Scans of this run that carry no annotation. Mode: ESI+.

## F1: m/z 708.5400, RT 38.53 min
```text
184.0397: 100
185.0229: 32
186.0292: 15
652.3865: 10
```

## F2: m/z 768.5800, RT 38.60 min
```text
184.0162: 100
185.0027: 26
185.9830: 10
625.6087: 5
627.5650: 28
709.5131: 4
```

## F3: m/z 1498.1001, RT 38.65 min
```text
706.5599: 3
716.5825: 4
732.5820: 51
733.7130: 4
740.6149: 3
746.5784: 10
765.9053: 4
766.6047: 100
780.6293: 11
792.6052: 6
915.5947: 5
949.6699: 3
1439.1741: 5
```

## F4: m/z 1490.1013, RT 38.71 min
```text
732.5519: 86
746.5743: 13
758.5621: 100
772.6108: 13
915.6127: 5
941.6686: 6
1431.0538: 6
```

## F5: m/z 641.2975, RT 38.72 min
```text
249.2067: 3
267.2297: 63
339.9728: 21
624.2192: 100
```

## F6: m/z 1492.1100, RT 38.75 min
```text
732.5806: 54
733.5684: 89
734.5567: 56
746.6355: 6
747.6594: 12
748.6558: 6
758.5862: 46
759.6027: 100
760.6147: 60
772.6891: 10
773.6559: 13
774.6816: 10
916.7842: 5
942.7013: 3
1433.2098: 9
```

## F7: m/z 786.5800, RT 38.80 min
```text
184.0258: 100
185.0082: 24
186.0427: 10
645.5204: 12
727.5585: 3
743.5289: 12
```

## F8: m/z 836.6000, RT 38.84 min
```text
184.0116: 100
184.9926: 21
186.0136: 4
651.5578: 49
```

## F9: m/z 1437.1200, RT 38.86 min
```text
704.6003: 6
705.5992: 69
719.5747: 3
732.5516: 100
733.5559: 9
746.6617: 8
915.6266: 99
916.6760: 6
917.7415: 5
```

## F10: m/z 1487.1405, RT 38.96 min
```text
703.6385: 5
704.7299: 4
705.6119: 51
729.7055: 3
782.6200: 100
783.7880: 5
784.7161: 9
796.6837: 8
965.6643: 90
966.6932: 4
967.7566: 10
```

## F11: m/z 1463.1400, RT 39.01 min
```text
704.7803: 4
705.6310: 61
719.5808: 3
758.6069: 100
759.6151: 5
772.6131: 9
941.6675: 100
942.6683: 4
```

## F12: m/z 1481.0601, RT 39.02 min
```text
720.6698: 62
721.5792: 77
722.6076: 75
723.6544: 30
732.5897: 13
733.7617: 11
734.7053: 10
735.6364: 9
747.6412: 15
748.6249: 13
758.7528: 21
759.6395: 100
760.7375: 77
761.7391: 39
767.5524: 8
772.7313: 9
773.6723: 8
774.7311: 13
775.6982: 10
856.6587: 8
942.5551: 12
1422.2009: 17
```

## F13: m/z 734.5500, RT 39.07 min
```text
184.0069: 100
185.0108: 28
186.0296: 13
350.2229: 6
```

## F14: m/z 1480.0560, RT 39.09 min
```text
720.5760: 46
721.5813: 82
722.6658: 48
732.6970: 7
733.5883: 4
734.6547: 17
735.6711: 11
736.6744: 14
746.6259: 4
747.5702: 14
748.5616: 20
758.5543: 44
759.5912: 100
760.6049: 78
761.8591: 7
772.7047: 5
773.6794: 18
774.6960: 6
903.7159: 4
905.7543: 5
943.7588: 6
1421.2009: 15
```

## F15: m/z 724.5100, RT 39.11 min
```text
359.2667: 17
360.2646: 33
361.2561: 24
364.2588: 74
365.2669: 100
366.2647: 57
583.5485: 6
648.4462: 4
668.3806: 25
706.5411: 36
```

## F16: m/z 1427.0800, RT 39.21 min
```text
705.8190: 60
706.6102: 74
707.6761: 59
719.6268: 3
720.6642: 61
721.5703: 100
722.6920: 53
735.5137: 17
791.8276: 5
889.6018: 11
890.9607: 6
903.8525: 25
904.5944: 90
905.7428: 86
1244.0405: 6
1368.2888: 3
```

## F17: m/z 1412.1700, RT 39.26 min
```text
705.6134: 53
706.6094: 100
707.6011: 48
720.5596: 6
888.6638: 17
889.6704: 49
890.6836: 49
```

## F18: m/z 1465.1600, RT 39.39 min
```text
705.6544: 27
706.6244: 63
707.5865: 35
720.6940: 6
721.6249: 3
732.6260: 33
733.6281: 31
746.7000: 4
747.6952: 4
758.6440: 60
759.6337: 100
760.6260: 52
772.7091: 6
773.6740: 10
774.7537: 4
916.7445: 3
941.7161: 27
942.7102: 67
943.6968: 55
1406.2172: 6
```

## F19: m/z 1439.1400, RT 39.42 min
```text
705.6331: 29
706.6542: 79
707.6158: 48
720.6613: 7
721.6785: 6
732.5908: 62
733.6113: 100
734.6177: 45
746.6878: 7
747.6385: 10
915.7076: 28
916.6968: 63
917.6683: 57
1380.1816: 5
```

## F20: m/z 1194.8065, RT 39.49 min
```text
563.2257: 16
619.2948: 21
675.3554: 32
729.2275: 59
731.4427: 51
785.2761: 100
787.5219: 10
841.3413: 92
843.6389: 9
896.8279: 10
897.4936: 40
899.6230: 12
953.4068: 17
```

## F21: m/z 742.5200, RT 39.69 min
```text
184.0116: 14
599.5430: 9
600.6016: 14
601.5239: 100
602.1628: 4
683.4853: 4
```

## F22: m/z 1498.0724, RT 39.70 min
```text
690.6523: 25
706.5760: 34
707.6105: 33
708.5924: 13
716.5557: 14
732.6033: 65
740.6530: 57
754.8148: 12
758.6708: 46
765.9932: 14
766.6992: 80
780.7202: 16
782.4906: 12
784.7386: 12
790.6643: 15
791.6166: 49
792.6897: 100
793.6938: 50
806.7528: 18
975.7074: 26
976.8414: 16
1439.1282: 13
```

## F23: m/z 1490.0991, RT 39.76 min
```text
705.6008: 5
706.5833: 14
732.5948: 83
746.6052: 12
758.6045: 100
772.6069: 13
784.6165: 22
785.6296: 11
915.6561: 5
941.6951: 6
967.6956: 9
968.6652: 12
1431.2140: 6
```

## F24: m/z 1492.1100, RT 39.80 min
```text
706.6027: 9
707.5884: 12
708.6216: 6
732.5773: 59
733.5885: 88
734.5614: 54
746.5856: 13
747.6310: 11
748.6007: 8
758.6603: 59
759.5831: 100
760.6089: 69
772.6342: 10
773.5997: 16
774.6140: 10
784.5986: 7
785.6072: 14
786.6769: 12
916.7308: 6
942.7753: 7
969.6863: 7
1433.1499: 15
```

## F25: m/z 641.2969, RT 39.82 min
```text
267.2055: 52
339.9640: 17
529.4249: 3
584.4061: 7
585.4076: 36
622.7923: 4
624.1700: 100
```

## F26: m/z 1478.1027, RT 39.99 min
```text
720.5808: 85
732.5774: 41
734.5748: 12
746.5997: 50
758.6035: 100
759.5270: 3
760.6361: 7
772.6122: 17
903.6255: 4
915.7374: 3
941.6953: 6
1419.1614: 9
```

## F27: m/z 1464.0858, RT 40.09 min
```text
705.6116: 11
706.5603: 53
720.5774: 7
732.5676: 100
746.5988: 16
758.5746: 68
759.6008: 17
760.6468: 4
772.6240: 8
915.6697: 6
941.6741: 16
942.6665: 19
1405.1488: 7
```

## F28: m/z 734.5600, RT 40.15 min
```text
184.0204: 100
185.0095: 27
185.9986: 11
```

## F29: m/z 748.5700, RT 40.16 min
```text
184.0270: 60
185.0180: 16
186.0306: 8
359.2406: 25
361.3089: 4
364.3098: 9
385.3528: 4
388.2322: 17
390.2645: 100
607.5316: 5
730.5621: 18
```

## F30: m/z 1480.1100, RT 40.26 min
```text
690.6520: 49
720.6360: 45
721.6017: 93
722.6602: 43
732.5859: 60
733.6142: 92
734.6449: 49
735.5622: 10
746.6938: 58
747.6237: 100
748.6061: 62
758.7024: 56
759.6138: 72
760.6291: 79
761.6506: 14
762.6888: 7
772.7068: 9
773.7044: 22
790.5808: 73
930.7178: 7
943.6410: 7
1421.2070: 23
```

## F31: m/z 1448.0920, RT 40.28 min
```text
690.5868: 81
704.6201: 15
716.6218: 10
732.5973: 9
758.6179: 100
772.6286: 15
873.7445: 4
941.7739: 7
1389.1809: 6
```

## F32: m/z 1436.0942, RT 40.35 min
```text
690.5682: 89
704.5851: 15
716.5995: 10
720.6254: 7
732.5807: 3
746.5996: 100
760.5888: 14
873.7722: 4
929.7953: 9
1377.1824: 7
```

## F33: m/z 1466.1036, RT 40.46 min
```text
706.5745: 4
707.6650: 4
720.6028: 90
721.4401: 3
732.6060: 7
733.5878: 9
734.6516: 20
746.6363: 100
747.7374: 4
759.6370: 5
760.7056: 19
903.7545: 5
929.7074: 6
1407.1910: 8
```

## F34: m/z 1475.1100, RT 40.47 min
```text
690.5963: 71
691.6068: 55
704.7332: 8
705.6270: 5
716.6287: 24
717.6131: 30
731.6526: 4
758.6418: 30
759.6007: 26
772.6320: 8
773.6863: 6
784.6161: 87
785.6279: 100
786.6437: 3
798.6852: 10
799.6527: 13
941.7111: 7
955.7412: 4
967.7493: 6
968.7661: 7
1416.1012: 15
```

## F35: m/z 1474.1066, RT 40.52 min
```text
690.5809: 66
691.6186: 4
704.5546: 9
716.5973: 32
730.6455: 4
758.5803: 37
772.6041: 6
783.7092: 3
784.6050: 100
798.6412: 13
967.6877: 6
1415.1753: 9
```

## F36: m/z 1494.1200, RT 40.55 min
```text
721.6667: 3
746.6118: 54
747.6086: 100
748.5876: 61
760.6522: 10
761.6038: 16
762.6479: 9
773.6790: 3
930.6890: 7
931.7368: 4
1435.1357: 6
```

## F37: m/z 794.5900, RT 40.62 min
```text
184.0268: 100
185.0177: 20
186.0166: 6
611.5386: 4
651.5712: 3
652.5720: 6
653.5764: 56
735.5302: 18
```

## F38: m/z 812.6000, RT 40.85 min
```text
184.0132: 100
185.0124: 20
186.0003: 6
627.5579: 27
671.5725: 4
753.5216: 12
769.4974: 4
```

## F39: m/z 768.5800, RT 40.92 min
```text
184.0065: 100
184.9875: 20
185.9922: 5
527.3396: 6
528.3319: 4
585.5222: 17
625.5520: 7
626.5537: 12
627.5425: 95
628.2542: 5
709.4836: 93
710.1598: 3
```

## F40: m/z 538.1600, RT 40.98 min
```text
281.0497: 8
282.0415: 5
283.0424: 10
504.1484: 5
505.1461: 35
520.1276: 15
521.1611: 100
```

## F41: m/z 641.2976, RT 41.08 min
```text
267.2044: 28
339.9841: 9
529.3541: 8
570.5910: 9
571.6262: 4
584.4271: 5
585.4359: 100
623.6539: 11
624.2914: 40
```

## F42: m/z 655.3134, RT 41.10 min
```text
263.2978: 4
281.2674: 78
340.0137: 26
341.3076: 6
369.4215: 5
371.3102: 3
509.5658: 21
531.4988: 10
598.4460: 6
599.4274: 18
636.5519: 4
637.7184: 28
638.3568: 100
```

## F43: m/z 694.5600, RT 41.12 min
```text
183.9950: 100
184.9967: 33
186.0269: 14
637.4106: 4
638.4293: 29
```

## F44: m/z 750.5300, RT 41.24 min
```text
364.2697: 74
365.2506: 100
366.2530: 51
385.2609: 19
386.2611: 39
387.2614: 29
609.5496: 7
732.5539: 35
```

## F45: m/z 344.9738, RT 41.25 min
```text
145.1343: 4
233.1446: 89
261.2104: 4
270.2798: 6
285.2797: 7
288.2079: 36
289.2510: 27
298.3203: 19
299.3109: 7
313.1752: 100
317.2227: 3
327.1631: 65
328.1426: 9
329.0351: 8
```

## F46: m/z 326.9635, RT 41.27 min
```text
133.1007: 9
175.0264: 11
177.1100: 4
203.1367: 6
215.1960: 5
221.1801: 5
229.2112: 5
239.2137: 11
245.2210: 4
250.9893: 100
253.1452: 7
267.1641: 4
270.2675: 6
271.2697: 20
281.3108: 14
282.3180: 4
283.2514: 9
285.2900: 5
291.2815: 9
299.1252: 6
308.3268: 9
309.2813: 36
```

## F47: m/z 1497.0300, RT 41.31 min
```text
691.5696: 10
704.7748: 32
705.7018: 35
706.9883: 11
707.7979: 10
730.6383: 41
731.6749: 35
745.7212: 9
766.6409: 32
767.6259: 39
780.6818: 19
781.6187: 17
790.7883: 14
792.6981: 100
793.6230: 43
794.7281: 11
805.6758: 13
806.6428: 15
807.7292: 20
975.6370: 69
977.7666: 9
1438.1160: 15
```

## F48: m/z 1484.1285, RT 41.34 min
```text
692.5883: 70
706.5834: 12
716.7006: 15
717.6016: 16
718.5948: 100
732.6635: 12
766.5870: 69
767.6094: 21
768.6761: 14
780.7017: 16
792.6423: 96
793.7513: 4
794.6998: 3
806.6925: 13
875.6980: 4
901.7463: 3
949.7460: 9
975.7574: 8
1425.1600: 9
```

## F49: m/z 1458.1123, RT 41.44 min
```text
691.7026: 4
692.6055: 100
706.6329: 13
716.6954: 3
742.7172: 4
766.6195: 77
767.6262: 5
768.7115: 4
780.6821: 15
949.7676: 11
1399.1591: 5
```

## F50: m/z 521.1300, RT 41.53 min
```text
281.0463: 17
282.0199: 9
283.0327: 24
288.2742: 7
465.3864: 9
502.4866: 5
503.4739: 4
504.3276: 4
505.1378: 100
```

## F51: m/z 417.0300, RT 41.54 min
```text
119.0936: 18
120.0558: 13
296.1749: 3
297.1170: 3
326.9465: 15
327.9729: 15
328.9612: 100
347.0067: 8
361.2849: 6
398.4129: 3
399.3838: 11
400.8156: 9
```

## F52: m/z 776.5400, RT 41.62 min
```text
184.0348: 4
385.2960: 18
386.2897: 33
387.2862: 23
390.3011: 70
391.2903: 100
392.2840: 54
577.5441: 4
591.5797: 6
635.5789: 9
758.5928: 30
```

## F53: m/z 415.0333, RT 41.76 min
```text
119.0369: 100
126.9563: 6
133.0305: 5
247.1458: 4
277.0818: 7
279.0833: 4
295.0919: 26
326.9388: 52
397.3323: 4
```

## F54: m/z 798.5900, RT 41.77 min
```text
184.0174: 100
185.0178: 7
599.5318: 3
657.5577: 5
754.5155: 10
755.5214: 11
```

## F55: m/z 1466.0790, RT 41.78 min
```text
692.7228: 11
693.6533: 8
706.6615: 9
718.6887: 48
719.6001: 100
720.5833: 61
732.6477: 39
733.5475: 28
734.6850: 38
745.9999: 7
746.6834: 53
747.5853: 67
748.6744: 34
759.7038: 11
760.6415: 26
761.7152: 15
762.7151: 7
772.5533: 21
773.7093: 8
774.6980: 14
929.7537: 11
930.7229: 9
```

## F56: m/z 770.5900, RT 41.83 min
```text
184.0038: 57
184.9919: 13
186.0036: 4
386.2208: 5
505.2424: 4
629.5153: 22
647.5375: 10
727.4868: 100
728.2170: 3
```

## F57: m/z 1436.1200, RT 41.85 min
```text
692.6442: 8
716.6029: 5
717.6134: 5
718.6117: 100
719.5977: 11
720.6105: 7
732.6126: 16
744.6152: 8
901.6888: 8
1377.2036: 5
```

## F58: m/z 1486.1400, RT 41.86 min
```text
692.6207: 16
693.6697: 10
717.7023: 4
718.6294: 97
719.6129: 29
720.6281: 23
732.6311: 13
742.6307: 8
744.6254: 16
766.6124: 20
767.6809: 28
768.6415: 100
769.6589: 10
770.6707: 7
781.6614: 4
782.6400: 19
792.6471: 5
793.6919: 11
794.6440: 21
901.6288: 6
951.8163: 7
1427.1715: 12
```

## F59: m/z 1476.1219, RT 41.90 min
```text
692.6487: 20
706.6135: 3
716.5978: 7
717.6094: 4
718.5918: 100
732.5948: 20
733.6713: 4
734.6170: 5
742.6624: 7
743.7139: 5
744.6083: 20
746.6938: 3
758.5922: 66
759.5970: 5
760.5817: 8
769.7275: 3
772.5839: 11
784.6151: 17
798.6511: 4
941.7365: 10
1417.1415: 9
```

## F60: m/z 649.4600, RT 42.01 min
```text
536.3878: 9
537.4021: 8
591.5472: 10
592.4810: 100
593.3943: 96
594.1818: 4
```

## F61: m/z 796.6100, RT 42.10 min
```text
184.0225: 100
185.0070: 19
185.9922: 5
655.5557: 8
753.5112: 19
```

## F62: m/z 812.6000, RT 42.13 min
```text
183.9871: 100
184.9834: 19
185.9787: 5
627.5444: 78
753.5793: 6
769.4731: 3
```

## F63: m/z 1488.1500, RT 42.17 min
```text
693.7211: 7
716.6896: 8
718.6315: 49
719.6243: 87
720.6136: 54
732.6483: 8
733.6300: 15
734.6473: 8
742.6775: 25
744.6130: 18
746.6112: 26
768.6293: 73
769.6486: 100
770.6284: 69
772.5946: 13
782.7104: 12
783.6358: 16
784.7354: 12
795.6671: 7
796.7029: 6
952.7340: 9
1429.2921: 16
```

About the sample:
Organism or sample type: Homo sapiens
MS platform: LTQ Orbitrap Velos
Preparation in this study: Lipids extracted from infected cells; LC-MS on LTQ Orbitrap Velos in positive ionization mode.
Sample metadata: method: lipidomics, positive ionization, LTQ Orbitrap Velos; strain: 2B4; material: cells; dose: MOI 5; treatment: icSARS-CoV infection; time: 0 h post-infection
Dataset: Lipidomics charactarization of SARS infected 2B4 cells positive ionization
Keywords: proteomics
